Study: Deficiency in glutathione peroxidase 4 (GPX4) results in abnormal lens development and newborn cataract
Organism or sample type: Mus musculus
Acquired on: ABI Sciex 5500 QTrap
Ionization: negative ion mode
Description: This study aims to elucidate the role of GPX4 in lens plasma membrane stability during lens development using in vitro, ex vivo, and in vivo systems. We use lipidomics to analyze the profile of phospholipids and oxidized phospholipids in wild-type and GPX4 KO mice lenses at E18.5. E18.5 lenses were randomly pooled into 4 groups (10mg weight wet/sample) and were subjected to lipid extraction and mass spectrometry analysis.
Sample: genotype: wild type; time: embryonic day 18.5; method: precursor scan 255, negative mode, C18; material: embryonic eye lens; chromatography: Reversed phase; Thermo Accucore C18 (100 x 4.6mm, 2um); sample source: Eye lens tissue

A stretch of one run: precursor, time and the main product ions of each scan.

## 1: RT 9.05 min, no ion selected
- >50%: 387.00, 358.75
- 20-50%: 564.00, 508.36, 481.12, 451.40, 404.40, 302.60
- 5-20%: 494.83, 488.00, 374.00, 352.00, 343.83, 340.00

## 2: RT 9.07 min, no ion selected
- >50%: 394.00, 358.76, 339.77, 335.25
- 20-50%: 617.00, 511.00, 429.50, 399.13, 363.75, 324.20, 311.50
- 5-20%: 553.71, 463.20, 321.88, 301.29

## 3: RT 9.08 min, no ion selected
- >50%: 377.41, 359.32, 339.90
- 20-50%: 445.43, 392.00, 320.50, 314.94, 301.62
- 5-20%: 974.71, 910.80, 882.20, 766.85, 671.18, 663.36, 602.00, 572.25, 508.00, 494.40, 471.50, 461.00, 428.00, 370.25
- <5%: 399.50, 368.00

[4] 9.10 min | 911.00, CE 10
- >50%: 910.82, 766.83, 750.85, 728.85, 626.88, 606.90, 328.97
- 20-50%: 790.84, 746.84, 744.84, 726.87, 720.86, 706.85, 686.81, 666.89, 646.93, 600.99, 585.96, 578.89, 568.91, 566.91, 558.92, 534.85, 530.95, 518.97, 510.80, 498.96, 476.92, 466.92, 464.92, 382.96, 381.00, 369.01, 364.97, 360.96, 334.93

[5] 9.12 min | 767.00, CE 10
- >50%: 766.84, 746.83, 726.93, 666.92, 542.90, 480.97, 304.99
- 20-50%: 706.89, 686.84, 663.69, 604.84, 582.92, 562.89, 560.89, 538.90, 532.90, 522.85, 520.94, 516.90, 510.90, 494.84, 478.95, 476.85, 472.91, 462.94, 461.02, 454.89, 436.89, 432.85, 426.94, 400.90, 345.06, 317.05, 303.17, 255.20, 113.05

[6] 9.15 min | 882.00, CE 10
- >50%: 881.82, 163.04, 143.07
- 20-50%: 861.91, 737.99, 701.81, 675.93, 637.90, 566.92, 555.83, 549.83, 544.93, 440.98, 381.10, 360.92, 357.91, 349.85, 339.12, 226.94, 193.10
- 5-20%: 882.28, 733.83, 697.94, 657.84, 633.90, 630.91, 597.88, 584.90, 577.93, 543.91, 541.84, 455.90, 450.90, 421.04, 336.00, 171.00

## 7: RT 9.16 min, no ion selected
- >50%: 492.00, 426.70, 419.00, 399.00, 370.50, 323.00
- 20-50%: 931.00, 910.91, 601.09, 585.57, 463.80, 444.54, 403.31, 378.60, 358.60, 342.76, 338.60
- 5-20%: 795.50, 706.60, 662.00, 531.60, 515.50, 485.50, 481.50, 450.50, 411.00

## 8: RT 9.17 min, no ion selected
- >50%: 910.27, 494.00, 380.50, 369.50, 334.00
- 20-50%: 397.25, 339.43, 322.33
- 5-20%: 511.50, 471.15, 410.15, 401.29, 365.00

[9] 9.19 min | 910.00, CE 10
- >50%: 809.84, 430.99, 360.99, 346.00, 173.03, 172.06, 171.05
- 20-50%: 910.31, 910.00, 849.91, 701.86, 699.94, 689.97, 665.70, 657.87, 654.97, 635.99, 588.75, 552.92, 537.01, 536.13, 523.99, 513.89, 502.02, 491.95, 446.86, 444.89, 425.91, 335.05, 325.92, 211.29, 151.01
- 5-20%: 519.87, 455.04, 421.88, 365.93

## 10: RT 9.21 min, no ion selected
- >50%: 511.69, 358.50
- 20-50%: 929.69, 910.35, 619.00, 565.82, 401.36
- 5-20%: 975.00, 601.15, 544.43, 540.29, 507.50, 491.00, 467.15, 442.60
- <5%: 495.50

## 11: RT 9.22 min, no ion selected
- >50%: 358.90, 320.31
- 20-50%: 765.50, 624.00, 529.14, 454.92, 428.83, 368.60, 339.63
- 5-20%: 673.80, 600.00, 568.00, 418.43, 406.80, 378.50, 334.25, 304.00
- <5%: 541.29, 372.50

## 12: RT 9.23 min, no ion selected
- >50%: 358.89
- 20-50%: 644.00, 454.00, 446.69, 386.93
- 5-20%: 910.29, 811.00, 656.35, 619.67, 604.00, 597.75, 570.30, 507.62, 469.12, 464.00, 427.80, 419.83, 406.00, 394.12, 378.81, 368.62, 321.75, 317.50, 302.55
- <5%: 374.50

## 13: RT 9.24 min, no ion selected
- >50%: 541.69, 418.25, 339.20
- 20-50%: 910.20, 735.00, 669.00, 553.00, 506.00, 430.92, 386.17, 301.64
- 5-20%: 776.29, 597.25, 585.57, 524.00, 470.00, 462.60, 453.36, 403.00, 323.18, 311.40

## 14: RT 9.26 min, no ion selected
- >50%: 358.91
- 20-50%: 634.00, 549.57, 405.09, 322.14, 304.18
- 5-20%: 830.60, 673.50, 663.57, 620.50, 609.00, 568.33, 512.00, 507.29, 486.60, 448.00, 440.00, 428.36, 422.79, 419.53, 399.33, 393.33, 387.40, 381.75, 362.08, 342.79, 314.93
- <5%: 626.29, 374.00

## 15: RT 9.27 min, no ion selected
- >50%: 358.93
- 20-50%: 599.00, 533.25, 447.10, 383.77, 369.62, 340.50, 322.36, 302.55
- 5-20%: 908.29, 665.64, 542.00, 525.29, 507.24, 470.00, 423.25, 410.50, 331.36
- <5%: 627.50, 487.50, 362.25, 355.40

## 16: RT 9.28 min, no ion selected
- >50%: 851.21, 419.09, 401.29, 339.00, 319.76
- 20-50%: 508.58, 506.31, 395.67, 364.86, 314.84
- 5-20%: 950.00, 616.00, 582.40, 573.64, 567.50, 539.20, 481.60, 422.33, 383.20, 301.09
- <5%: 429.50

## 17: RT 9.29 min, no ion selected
- >50%: 376.31, 355.10
- 20-50%: 557.00, 507.00, 428.93, 419.00, 412.75, 398.66, 385.75, 312.56, 301.52
- 5-20%: 646.20, 579.50, 569.00, 519.36, 485.00, 471.60, 444.75, 404.00, 358.38, 323.60, 318.76
- <5%: 572.50, 526.29

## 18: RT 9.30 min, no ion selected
- >50%: 499.00, 463.00, 454.00, 388.00, 378.92, 359.05, 321.41
- 20-50%: 642.67, 619.25, 567.60, 531.25, 512.33, 445.15, 424.00, 409.57, 384.00, 362.73, 312.00, 301.33
- 5-20%: 928.64, 910.00, 823.64, 636.36, 433.64, 418.29

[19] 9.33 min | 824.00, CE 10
- >50%: 823.93, 703.96, 639.90
- 20-50%: 803.84, 763.89, 699.86, 683.96, 623.84, 603.95, 599.89, 577.95, 559.98, 546.96, 539.93, 533.85, 518.96, 486.90, 461.70, 457.98, 419.95, 411.05, 403.01, 368.05, 343.10, 338.90, 299.17
- 5-20%: 659.96, 621.93, 619.81, 617.04, 557.86, 506.98, 495.92, 468.88, 340.18, 323.98

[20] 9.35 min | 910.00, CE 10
- >50%: 910.30, 909.83, 829.95, 665.83, 431.92, 409.04, 172.08
- 20-50%: 869.85, 864.26, 761.91, 747.92, 745.80, 685.93, 650.00, 640.95, 637.83, 583.83, 581.92, 571.84, 563.90, 557.87, 553.10, 550.92, 531.92, 489.83, 485.09, 483.85, 421.98, 415.94, 399.98, 343.99, 339.00, 325.96, 319.04, 317.09, 313.27

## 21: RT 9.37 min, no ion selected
- >50%: 419.10
- 20-50%: 606.67, 587.25, 500.67, 446.07, 387.40, 382.00, 378.00, 340.00, 322.79, 314.50, 301.40
- 5-20%: 690.64, 628.29, 581.50, 568.64, 476.85, 465.12, 425.50, 406.00, 402.00, 399.44, 362.71, 346.00
- <5%: 723.50

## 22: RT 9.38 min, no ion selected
- >50%: 398.91, 358.30
- 20-50%: 692.29, 672.00, 579.00, 555.15, 500.00, 441.05, 392.20, 368.60, 340.21
- 5-20%: 642.80, 627.24, 583.60, 567.85, 540.33, 527.33, 522.00, 472.00, 461.44, 452.50, 413.83, 378.85, 319.67, 314.85, 302.47
- <5%: 718.50, 457.50

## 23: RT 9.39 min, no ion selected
- >50%: 386.88, 358.82
- 20-50%: 627.08, 616.00, 518.17, 411.38, 407.31, 398.70, 340.00, 314.91
- 5-20%: 922.80, 795.46, 695.40, 538.77, 466.75, 440.43, 428.64, 378.00, 320.00
- <5%: 600.71, 471.29

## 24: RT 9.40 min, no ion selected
- >50%: 358.24
- 20-50%: 792.00, 752.75, 535.00, 527.00, 483.00, 447.77, 429.27, 405.17, 378.93
- 5-20%: 808.15, 775.64, 669.40, 663.00, 649.25, 619.00, 568.71, 498.00, 464.00, 418.93, 384.29, 368.86, 342.00, 334.40, 315.40, 302.13
- <5%: 848.50, 491.29, 486.71

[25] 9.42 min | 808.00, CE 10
- >50%: 807.87, 787.84, 727.88, 667.93, 623.90, 519.89, 357.23
- 20-50%: 808.27, 767.89, 747.86, 707.95, 683.89, 661.89, 616.90, 603.85, 579.99, 556.10, 549.81, 537.86, 517.83, 499.89, 490.90, 481.86, 463.94, 446.11, 383.09, 380.96, 321.00
- 5-20%: 743.89, 647.86, 563.89, 525.95, 469.87, 462.74, 443.91, 358.29

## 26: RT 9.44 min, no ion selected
- >50%: 406.29, 386.94
- 20-50%: 985.00, 955.20, 555.27, 538.75, 527.12, 499.88, 414.25, 363.93, 359.00, 338.93, 302.71
- 5-20%: 994.88, 912.00, 568.36, 457.55, 430.00, 421.00, 380.75, 368.00, 342.60, 323.00, 319.50, 314.71

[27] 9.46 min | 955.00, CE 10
- >50%: 894.85, 734.99, 690.79, 688.92, 619.91, 570.88, 524.94, 492.98, 356.98, 355.08
- 20-50%: 954.79, 934.78, 834.83, 790.86, 775.00, 770.90, 724.90, 669.95, 650.91, 648.91, 575.00, 557.05, 536.91, 534.96, 488.90, 486.89, 454.95, 435.12, 416.04, 408.99, 397.01, 376.98, 342.99, 332.99, 318.99, 305.00

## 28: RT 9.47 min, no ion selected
- >50%: 910.09, 822.86, 774.00, 606.82, 568.00, 557.67, 418.71
- 20-50%: 990.40, 792.60, 674.60, 503.40, 483.00, 402.60, 390.60, 358.50, 338.18, 322.40, 314.20, 300.50
- 5-20%: 638.50, 448.00

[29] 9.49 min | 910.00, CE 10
- >50%: 500.90, 396.95, 312.29, 191.07, 170.97
- 20-50%: 909.90, 869.85, 769.84, 645.95, 591.02, 580.89, 534.88, 502.91, 422.33, 406.03, 355.95, 195.03, 173.01, 153.03, 143.04, 131.01
- 5-20%: 889.78, 801.82, 783.94, 749.83, 705.93, 635.94, 606.04, 577.81, 517.86, 503.90, 439.90, 423.01, 336.97, 255.03, 172.01

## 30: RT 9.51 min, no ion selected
- >50%: 637.56, 418.50, 358.94, 341.14
- 20-50%: 494.46, 485.57, 406.86, 362.60, 322.43
- 5-20%: 970.25, 813.00, 808.71, 691.00, 467.71, 411.50, 388.00, 371.15, 367.50, 354.00, 313.64

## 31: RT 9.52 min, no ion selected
- >50%: 573.50, 446.94, 385.00
- 20-50%: 910.25, 637.26, 398.57, 338.00
- 5-20%: 677.00, 666.20, 661.50, 540.40, 518.60, 492.82, 390.60, 358.87, 342.20, 322.80

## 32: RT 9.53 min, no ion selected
- >50%: 638.50, 340.75, 321.29
- 20-50%: 751.29, 706.25, 550.43, 394.00, 358.87, 300.89
- 5-20%: 787.50, 695.40, 651.64, 621.29, 563.75, 388.00, 379.40, 368.00
- <5%: 512.50, 502.50

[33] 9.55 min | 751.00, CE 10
- >50%: 750.89
- 20-50%: 730.87, 710.91, 690.88, 630.90, 606.90, 590.88, 566.93, 546.96, 526.89, 386.95, 374.93, 311.00
- 5-20%: 732.92, 670.80, 650.87, 626.89, 610.84, 586.94, 562.86, 540.91, 530.97, 506.99, 504.94, 498.88, 486.91, 474.90, 470.84, 448.92, 424.96, 418.97, 371.07, 343.09, 336.95, 331.00, 309.13

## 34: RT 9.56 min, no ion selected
- >50%: 440.00, 339.71
- 20-50%: 794.62, 637.32, 467.64, 420.12, 409.18, 404.89, 391.14, 369.00, 362.82, 358.71
- 5-20%: 790.25, 763.20, 695.36, 540.33, 413.29, 302.85

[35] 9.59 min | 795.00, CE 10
- >50%: 794.84, 774.87
- 20-50%: 795.35, 776.81, 755.00, 734.82, 714.85, 710.79, 674.85, 650.89, 610.90, 604.89, 592.85, 590.95, 566.91, 554.94, 550.91, 540.92, 526.01, 510.90, 508.90, 506.90, 464.97, 463.00, 442.96, 439.02, 434.96, 398.94, 392.95, 340.96, 324.98
- 5-20%: 552.89, 544.99, 470.96, 412.94, 322.95

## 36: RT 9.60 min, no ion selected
- >50%: 637.88, 358.74
- 20-50%: 521.00, 477.17, 426.71, 401.20, 394.50
- 5-20%: 531.50, 526.80, 512.29, 435.29, 406.50, 322.60

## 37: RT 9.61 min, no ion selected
- >50%: 401.69, 358.97, 320.00
- 20-50%: 637.50, 463.00, 366.92, 363.33, 342.64
- 5-20%: 686.80, 534.50, 511.60, 477.80, 474.00, 453.00, 405.30, 394.80, 314.88, 301.20
- <5%: 492.50

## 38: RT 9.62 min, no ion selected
- >50%: 637.51, 426.60, 398.00, 358.92, 315.00
- 20-50%: 596.88, 539.75, 532.00, 490.93, 322.27, 300.89
- 5-20%: 910.33, 622.75, 570.50, 552.80, 526.36, 514.00, 478.75, 472.67, 408.00, 383.64, 339.20

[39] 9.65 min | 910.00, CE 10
- >50%: 909.84, 809.93, 745.84, 665.88, 641.83, 152.96
- 20-50%: 891.80, 778.92, 763.74, 708.00, 685.89, 663.86, 632.86, 597.00, 578.83, 561.89, 558.85, 551.89, 525.05, 513.97, 506.91, 488.85, 483.89, 447.89, 402.10, 366.98, 358.91, 351.93, 350.94, 328.85, 323.09, 312.95, 303.25, 193.25, 171.12, 142.99

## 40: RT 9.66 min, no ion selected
- >50%: 385.07, 358.92
- 20-50%: 463.36, 402.00, 378.60, 354.75
- 5-20%: 909.85, 793.85, 696.00, 692.40, 653.13, 637.40, 590.00, 550.25, 517.67, 418.83, 406.00, 393.14, 368.00, 342.00, 338.93, 323.57, 301.50
